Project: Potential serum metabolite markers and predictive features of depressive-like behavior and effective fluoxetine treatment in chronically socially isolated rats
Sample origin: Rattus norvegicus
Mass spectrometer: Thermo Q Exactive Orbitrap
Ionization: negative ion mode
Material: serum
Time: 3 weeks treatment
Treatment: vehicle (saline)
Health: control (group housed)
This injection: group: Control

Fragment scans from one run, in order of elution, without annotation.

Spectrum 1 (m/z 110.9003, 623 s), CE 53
	56.309: 93
	58.054: 74
	63.001: 85
	70.672: 100

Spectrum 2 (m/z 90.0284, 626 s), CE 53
	51.200: 2
	53.618: 2
	59.168: 4
	61.433: 3
	66.605: 3
	80.718: 3
	86.552: 3
	86.575: 3
	90.028: 100

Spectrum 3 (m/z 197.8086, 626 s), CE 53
	63.962: 96
	71.224: 77
	76.746: 72
	97.898: 84
	108.521: 100

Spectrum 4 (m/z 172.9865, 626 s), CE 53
	89.025: 100
	98.987: 17
	134.012: 19
	154.949: 17

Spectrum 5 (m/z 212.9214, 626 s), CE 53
	50.857: 81
	51.112: 58
	54.176: 63
	54.360: 70
	62.128: 74
	64.589: 76
	93.448: 81
	101.621: 81
	135.609: 96
	148.163: 100

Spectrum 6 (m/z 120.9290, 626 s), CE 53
	52.873: 67
	58.970: 73
	61.729: 73
	86.909: 81
	105.237: 100

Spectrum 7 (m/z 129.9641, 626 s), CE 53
	66.020: 23
	74.025: 100
	91.975: 32

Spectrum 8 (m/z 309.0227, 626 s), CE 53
	98.063: 73
	243.050: 87
	264.739: 100
	307.355: 85

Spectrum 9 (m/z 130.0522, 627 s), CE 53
	59.950: 25
	64.966: 26
	74.025: 100

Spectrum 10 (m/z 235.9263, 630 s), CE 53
	51.492: 63
	66.491: 77
	89.689: 78
	91.976: 100
	122.177: 76

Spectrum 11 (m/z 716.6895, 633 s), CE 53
	67.047: 20
	68.085: 19
	91.975: 72
	111.139: 18
	128.961: 100
	150.917: 18
	296.884: 36
	306.702: 21
	314.177: 19
	380.845: 75
	464.804: 75
	548.769: 44
	623.057: 21

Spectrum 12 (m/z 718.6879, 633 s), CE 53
	71.975: 28
	128.961: 100
	254.190: 38
	279.065: 40
	297.826: 40
	464.803: 37
	550.763: 51

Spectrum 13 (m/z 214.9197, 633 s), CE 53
	80.141: 26
	91.971: 48
	91.977: 100
	94.168: 24
	100.787: 26
	129.726: 26
	140.891: 26

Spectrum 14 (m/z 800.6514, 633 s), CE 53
	107.982: 15
	128.961: 100
	296.882: 21
	464.805: 33
	533.791: 17
	672.472: 20

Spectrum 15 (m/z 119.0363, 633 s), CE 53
	52.016: 12
	59.014: 100
	71.014: 14
	72.993: 22

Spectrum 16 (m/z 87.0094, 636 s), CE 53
	50.144: 7
	50.978: 9
	75.453: 8
	87.009: 100

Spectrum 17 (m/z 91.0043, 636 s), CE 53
	63.232: 100

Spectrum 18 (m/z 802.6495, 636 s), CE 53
	91.976: 24
	104.081: 19
	128.961: 100
	464.810: 20
	515.166: 21

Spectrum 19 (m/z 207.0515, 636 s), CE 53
	51.654: 21
	53.760: 18
	55.786: 21
	56.544: 21
	63.268: 24
	77.682: 25
	91.975: 100
	158.450: 25
	200.472: 26

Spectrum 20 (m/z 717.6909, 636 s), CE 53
	78.941: 47
	91.976: 100
	128.961: 54
	524.428: 53

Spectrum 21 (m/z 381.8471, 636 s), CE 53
	57.018: 87
	112.948: 96
	167.967: 92
	256.250: 96
	274.982: 100
	279.992: 93

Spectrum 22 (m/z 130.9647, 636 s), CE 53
	85.030: 56
	85.067: 100
	91.976: 61

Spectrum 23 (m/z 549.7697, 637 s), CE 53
	78.067: 31
	91.975: 100
	198.871: 33
	236.152: 32
	352.409: 43
	381.847: 43
	454.218: 37
	483.352: 38
	526.804: 41

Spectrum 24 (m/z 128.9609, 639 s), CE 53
	57.424: 97
	70.595: 100
	80.793: 97
	89.666: 96

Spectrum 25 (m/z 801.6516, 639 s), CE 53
	88.973: 33
	91.973: 92
	128.961: 100
	193.010: 39

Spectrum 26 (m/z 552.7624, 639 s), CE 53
	55.982: 76
	62.051: 66
	180.888: 68
	185.065: 77
	257.881: 80
	347.888: 81
	380.018: 100

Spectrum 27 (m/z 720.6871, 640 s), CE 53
	91.973: 100
	126.138: 29
	128.961: 58
	265.198: 30
	610.978: 31

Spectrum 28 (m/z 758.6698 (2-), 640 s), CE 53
	157.837: 64
	182.251: 69
	191.282: 80
	229.743: 69
	315.004: 73
	472.333: 80
	489.911: 100
	553.181: 60
	1041.173: 83

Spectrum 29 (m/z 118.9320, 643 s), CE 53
	59.014: 100
	61.764: 19
	70.892: 21
	73.515: 20
	74.245: 28
	84.093: 19
	96.590: 20
	103.659: 20
	114.612: 24

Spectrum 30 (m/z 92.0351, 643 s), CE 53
	50.156: 12
	54.574: 12
	56.723: 12
	62.928: 15
	77.486: 17
	92.035: 100

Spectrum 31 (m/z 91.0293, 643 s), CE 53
	56.371: 17
	56.552: 18
	62.060: 16
	76.677: 18
	91.029: 100

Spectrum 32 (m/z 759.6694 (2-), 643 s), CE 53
	128.962: 76
	162.175: 77
	168.762: 73
	218.396: 97
	285.608: 78
	296.947: 87
	341.431: 73
	362.834: 80
	440.386: 87
	1141.772: 100

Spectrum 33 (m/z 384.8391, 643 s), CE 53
	94.952: 77
	185.080: 100
	202.318: 90
	229.882: 83

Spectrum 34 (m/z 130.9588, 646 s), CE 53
	63.980: 75
	91.974: 99
	103.120: 84
	116.001: 100

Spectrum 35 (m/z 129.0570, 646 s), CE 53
	51.122: 71
	56.201: 100
	62.176: 90
	66.707: 84
	72.779: 99
	73.685: 99
	109.456: 96
	121.428: 95

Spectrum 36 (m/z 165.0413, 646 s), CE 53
	60.017: 31
	62.556: 33
	75.009: 100
	165.039: 45

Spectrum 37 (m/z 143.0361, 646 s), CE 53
	50.013: 70
	59.463: 79
	62.601: 70
	64.539: 70
	71.093: 79
	80.403: 100
	123.251: 75
	123.972: 76

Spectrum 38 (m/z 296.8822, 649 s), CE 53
	52.577: 66
	53.210: 72
	57.237: 65
	60.457: 69
	62.568: 84
	62.579: 69
	82.340: 75
	83.953: 100
	88.528: 86
	144.265: 94
	146.966: 91

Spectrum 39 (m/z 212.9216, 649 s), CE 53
	56.147: 86
	56.594: 100
	63.836: 92
	66.025: 85

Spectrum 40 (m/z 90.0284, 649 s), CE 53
	80.013: 4
	84.665: 3
	90.029: 100

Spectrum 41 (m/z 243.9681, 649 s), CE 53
	59.929: 100
	62.258: 83
	78.163: 86
	83.719: 83

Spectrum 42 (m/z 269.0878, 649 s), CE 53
	52.105: 21
	53.547: 18
	54.481: 18
	57.266: 23
	66.173: 23
	66.316: 26
	89.025: 100
	94.322: 22
	111.580: 25
	125.347: 21
	128.240: 24
	136.181: 22
	149.765: 23
	201.089: 24
	212.710: 25

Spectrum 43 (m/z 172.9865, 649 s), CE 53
	89.025: 100
	91.973: 89
	110.990: 90
	132.010: 89
	152.193: 79
	154.949: 98

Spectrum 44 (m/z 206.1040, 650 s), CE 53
	50.341: 84
	52.218: 75
	79.489: 85
	121.283: 89
	133.347: 100
	137.286: 86
	187.168: 92

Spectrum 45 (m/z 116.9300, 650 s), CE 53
	54.123: 60
	54.678: 64
	55.244: 62
	59.877: 62
	60.794: 63
	71.050: 94
	73.030: 96
	104.285: 100

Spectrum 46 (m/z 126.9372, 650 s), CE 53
	66.230: 53
	71.942: 57
	73.230: 54
	75.112: 57
	82.332: 60
	82.947: 100
	98.839: 64

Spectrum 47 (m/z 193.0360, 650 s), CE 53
	57.866: 82
	90.717: 83
	91.736: 100
	91.975: 95
	98.513: 85

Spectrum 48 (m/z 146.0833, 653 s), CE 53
	50.945: 9
	55.377: 9
	57.283: 10
	59.014: 100
	83.935: 15
	106.561: 14
	110.491: 12

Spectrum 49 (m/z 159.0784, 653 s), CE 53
	64.741: 34
	96.262: 36
	120.299: 32
	141.069: 100
	142.602: 36
	159.079: 50

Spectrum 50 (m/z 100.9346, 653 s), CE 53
	55.019: 42
	59.014: 79
	73.030: 100

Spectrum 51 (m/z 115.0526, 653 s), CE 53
	74.025: 60
	78.024: 58
	97.041: 100
	97.915: 59

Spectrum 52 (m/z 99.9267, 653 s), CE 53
	50.235: 71
	50.872: 81
	51.522: 69
	53.040: 79
	71.127: 83
	79.096: 82
	85.672: 100

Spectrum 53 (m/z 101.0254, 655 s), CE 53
	59.014: 49
	67.065: 23
	73.030: 100
	94.904: 23
	101.025: 53

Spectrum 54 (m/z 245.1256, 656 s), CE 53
	108.870: 18
	112.090: 74
	131.084: 30
	147.813: 17
	159.115: 37
	168.165: 19
	194.870: 19
	203.105: 39
	245.126: 100

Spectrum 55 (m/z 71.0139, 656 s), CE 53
	52.782: 14
	71.014: 100

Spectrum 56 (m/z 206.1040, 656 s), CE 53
	54.193: 84
	67.078: 81
	68.521: 84
	68.624: 90
	90.194: 91
	91.605: 83
	107.549: 100

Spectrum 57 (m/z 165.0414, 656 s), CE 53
	66.010: 5
	75.009: 3
	79.958: 100
	80.965: 3
	106.982: 4
	115.005: 4
	115.024: 3
	124.009: 54
	149.004: 5

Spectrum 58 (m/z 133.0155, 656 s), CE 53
	71.014: 92
	72.993: 40
	115.005: 100
	133.016: 44

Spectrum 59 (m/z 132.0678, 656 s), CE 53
	55.155: 41
	67.070: 47
	73.524: 45
	74.830: 46
	79.198: 42
	82.493: 50
	85.308: 50
	96.845: 53
	112.042: 91
	132.068: 100

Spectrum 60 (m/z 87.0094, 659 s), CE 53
	59.937: 7
	60.186: 7
	62.862: 9
	65.169: 8
	65.957: 9
	72.306: 7
	74.148: 8
	87.009: 100

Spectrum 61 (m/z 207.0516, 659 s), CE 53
	56.036: 30
	59.014: 44
	73.030: 40
	85.030: 36
	161.047: 100

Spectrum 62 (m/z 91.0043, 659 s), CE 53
	53.497: 100
	56.374: 96
	68.514: 98

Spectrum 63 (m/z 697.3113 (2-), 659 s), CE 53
	118.505: 15
	127.317: 14
	130.064: 17
	218.143: 14
	697.312: 100
